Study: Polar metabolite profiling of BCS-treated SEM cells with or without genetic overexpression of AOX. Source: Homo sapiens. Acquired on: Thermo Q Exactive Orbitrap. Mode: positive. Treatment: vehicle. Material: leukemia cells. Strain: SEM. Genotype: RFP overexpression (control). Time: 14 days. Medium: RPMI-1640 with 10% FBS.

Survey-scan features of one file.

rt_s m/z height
277 184.112 3.9e4
279 281.098 1.9e5
279 381.991 9.7e4
279 336.325 5.7e4
279 252.996 5.1e4
279 152.128 4.6e4
279 212.149 4.4e4
279 384.292 4.0e4
280 127.039 1.6e5
280 449.979 8.5e4
280 228.231 7.7e4
280 253.179 5.6e4
280 160.096 4.6e4
280 388.251 4.5e4
282 245.095 8.8e4
282 90.055 7.9e4
282 235.169 6.0e4
282 251.200 4.9e4
282 832.234 4.8e4
282 124.075 4.7e4
283 414.057 8.9e4
283 398.008 7.2e4
283 215.138 4.9e4
285 187.180 6.0e5
285 459.973 8.5e4
286 241.154 1.7e5
286 339.342 1.1e5
286 414.065 9.8e4
286 198.148 7.7e4
286 193.133 6.9e4
286 382.014 6.0e4
286 204.086 5.5e4
286 108.044 5.1e4
286 760.211 4.8e4
286 113.059 4.1e4
286 150.054 3.9e4
288 184.006 2.3e5
288 136.075 5.3e4
288 235.153 5.0e4
289 193.083 1.2e5
